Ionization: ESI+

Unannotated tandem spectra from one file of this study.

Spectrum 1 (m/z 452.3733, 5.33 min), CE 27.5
# very strong (>50%)
85.028; 89.060; 452.372

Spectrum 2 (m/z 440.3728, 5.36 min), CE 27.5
# very strong (>50%)
69.088; 99.044

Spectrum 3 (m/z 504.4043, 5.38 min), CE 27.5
# very strong (>50%)
461.263
# strong (15-50%)
85.028; 341.304; 351.226; 443.253; 504.403
# medium (4-15%)
120.966; 462.265

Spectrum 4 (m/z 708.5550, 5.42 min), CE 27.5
# very strong (>50%)
242.284
# strong (15-50%)
184.073

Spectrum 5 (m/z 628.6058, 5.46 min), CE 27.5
# very strong (>50%)
242.284; 243.288

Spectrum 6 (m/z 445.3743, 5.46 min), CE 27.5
# very strong (>50%)
60.056
# medium (4-15%)
60.081

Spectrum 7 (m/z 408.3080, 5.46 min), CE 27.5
# very strong (>50%)
81.018; 250.177
# strong (15-50%)
94.026; 164.104; 178.120; 236.162; 266.172
# medium (4-15%)
108.042; 136.073; 150.089; 192.135; 206.151; 221.174; 248.162

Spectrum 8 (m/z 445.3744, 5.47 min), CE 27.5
# very strong (>50%)
60.056
# medium (4-15%)
60.081; 359.028

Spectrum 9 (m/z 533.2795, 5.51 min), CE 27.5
# very strong (>50%)
533.278

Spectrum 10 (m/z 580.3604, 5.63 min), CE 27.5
# very strong (>50%)
439.341
# strong (15-50%)
184.072

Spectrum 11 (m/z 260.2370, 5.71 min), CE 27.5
# very strong (>50%)
260.237
# weak (<4%)
107.967

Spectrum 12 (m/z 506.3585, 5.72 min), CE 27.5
# very strong (>50%)
86.096; 506.360

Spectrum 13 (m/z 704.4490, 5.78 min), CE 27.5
# very strong (>50%)
184.073
# strong (15-50%)
69.213

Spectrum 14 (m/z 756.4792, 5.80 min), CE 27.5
# very strong (>50%)
184.073
# strong (15-50%)
69.054

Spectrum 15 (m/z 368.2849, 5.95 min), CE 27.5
# very strong (>50%)
301.210; 309.278; 368.284
# strong (15-50%)
85.028
# medium (4-15%)
90.976

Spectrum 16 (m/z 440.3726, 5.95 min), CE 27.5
# very strong (>50%)
85.028; 440.375

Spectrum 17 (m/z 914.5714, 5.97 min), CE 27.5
# very strong (>50%)
98.343; 184.073

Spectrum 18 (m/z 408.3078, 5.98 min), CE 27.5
# very strong (>50%)
81.018; 250.177
# strong (15-50%)
94.026; 150.089; 178.120; 206.151; 236.162
# medium (4-15%)
122.057; 136.073; 164.104; 192.135; 221.175; 248.162; 266.172

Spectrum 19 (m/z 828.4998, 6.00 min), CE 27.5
# very strong (>50%)
98.344; 184.073

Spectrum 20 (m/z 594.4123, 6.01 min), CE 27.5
# very strong (>50%)
184.073
# strong (15-50%)
69.162; 98.344

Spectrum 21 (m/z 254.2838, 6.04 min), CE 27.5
# very strong (>50%)
254.284
# medium (4-15%)
98.984; 118.971

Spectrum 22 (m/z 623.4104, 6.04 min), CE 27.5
# very strong (>50%)
184.073
# strong (15-50%)
185.077
# medium (4-15%)
69.122; 86.096

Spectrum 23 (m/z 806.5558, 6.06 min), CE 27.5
# very strong (>50%)
184.073
# medium (4-15%)
86.096

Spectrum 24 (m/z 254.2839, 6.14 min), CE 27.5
# very strong (>50%)
254.284
# medium (4-15%)
69.050; 98.344; 98.984

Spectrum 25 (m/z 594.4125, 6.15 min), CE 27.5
# very strong (>50%)
184.073
# strong (15-50%)
69.091

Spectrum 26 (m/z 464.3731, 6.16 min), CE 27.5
# very strong (>50%)
74.096; 328.230

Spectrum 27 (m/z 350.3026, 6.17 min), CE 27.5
# very strong (>50%)
350.304

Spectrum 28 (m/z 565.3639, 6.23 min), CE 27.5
# very strong (>50%)
565.363
# medium (4-15%)
435.302

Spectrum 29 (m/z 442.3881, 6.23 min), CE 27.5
# very strong (>50%)
85.028; 442.388

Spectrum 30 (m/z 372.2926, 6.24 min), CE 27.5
# very strong (>50%)
89.059; 372.293

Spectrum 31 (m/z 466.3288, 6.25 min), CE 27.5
# very strong (>50%)
294.315; 312.325
# strong (15-50%)
68.945; 69.298

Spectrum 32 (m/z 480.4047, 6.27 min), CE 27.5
# very strong (>50%)
327.226
# strong (15-50%)
69.005; 85.028; 107.967; 480.403

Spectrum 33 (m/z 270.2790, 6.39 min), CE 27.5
# very strong (>50%)
270.279
# medium (4-15%)
88.075; 135.002; 184.888

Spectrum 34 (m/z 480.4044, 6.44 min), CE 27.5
# very strong (>50%)
85.028; 327.226

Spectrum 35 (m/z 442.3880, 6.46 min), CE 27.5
# very strong (>50%)
85.028; 442.387

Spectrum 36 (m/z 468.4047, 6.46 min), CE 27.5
# very strong (>50%)
468.403
# strong (15-50%)
68.926; 89.059; 98.345

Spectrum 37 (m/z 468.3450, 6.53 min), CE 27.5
# very strong (>50%)
89.059

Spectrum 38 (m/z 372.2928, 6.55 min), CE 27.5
# very strong (>50%)
89.060; 133.086; 372.292

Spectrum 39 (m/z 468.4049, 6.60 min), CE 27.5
# very strong (>50%)
69.058; 468.405
# strong (15-50%)
89.059

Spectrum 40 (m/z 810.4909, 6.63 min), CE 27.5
# very strong (>50%)
69.067

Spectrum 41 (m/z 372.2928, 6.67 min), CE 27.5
# very strong (>50%)
68.959; 69.019; 89.060; 133.085; 372.292

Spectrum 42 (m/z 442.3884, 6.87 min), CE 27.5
# very strong (>50%)
85.028; 442.386

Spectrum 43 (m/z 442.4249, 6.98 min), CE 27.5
# very strong (>50%)
442.426
# strong (15-50%)
282.315

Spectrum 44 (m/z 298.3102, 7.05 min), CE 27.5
# very strong (>50%)
298.310
# weak (<4%)
69.061; 102.091

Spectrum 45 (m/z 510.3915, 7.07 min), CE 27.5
# very strong (>50%)
104.107
# strong (15-50%)
69.228; 98.343

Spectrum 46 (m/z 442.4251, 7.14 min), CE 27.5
# very strong (>50%)
442.426
# strong (15-50%)
85.028; 282.315

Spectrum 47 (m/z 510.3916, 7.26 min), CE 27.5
# very strong (>50%)
104.107
# strong (15-50%)
69.348; 98.345

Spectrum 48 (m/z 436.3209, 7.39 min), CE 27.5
# very strong (>50%)
364.226; 380.257; 436.319
# strong (15-50%)
336.194
# medium (4-15%)
365.230

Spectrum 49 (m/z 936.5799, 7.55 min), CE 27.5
# very strong (>50%)
69.415

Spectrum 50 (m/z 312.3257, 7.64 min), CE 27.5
# very strong (>50%)
312.326
# medium (4-15%)
90.976; 107.967

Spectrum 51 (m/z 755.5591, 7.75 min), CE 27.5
# very strong (>50%)
126.022
# strong (15-50%)
68.942; 337.252; 480.275

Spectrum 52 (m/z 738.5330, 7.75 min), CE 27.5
# very strong (>50%)
69.067; 69.093; 126.022; 184.073

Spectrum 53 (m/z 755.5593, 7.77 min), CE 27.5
# very strong (>50%)
126.022
# strong (15-50%)
69.206; 98.346

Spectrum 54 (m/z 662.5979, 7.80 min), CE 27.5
# very strong (>50%)
270.315; 271.319

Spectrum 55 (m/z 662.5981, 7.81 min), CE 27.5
# very strong (>50%)
270.315; 271.317

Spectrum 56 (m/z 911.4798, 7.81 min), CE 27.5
# very strong (>50%)
124.937

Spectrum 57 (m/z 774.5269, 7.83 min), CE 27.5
# very strong (>50%)
184.073
# strong (15-50%)
86.096
# medium (4-15%)
69.025; 124.999

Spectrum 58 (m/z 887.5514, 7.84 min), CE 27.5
# very strong (>50%)
385.273; 386.276; 387.279
# strong (15-50%)
91.054; 388.282

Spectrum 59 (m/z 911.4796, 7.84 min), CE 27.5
# very strong (>50%)
124.937; 509.203

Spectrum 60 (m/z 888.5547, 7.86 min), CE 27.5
# very strong (>50%)
407.255; 505.231
# strong (15-50%)
120.966; 184.073
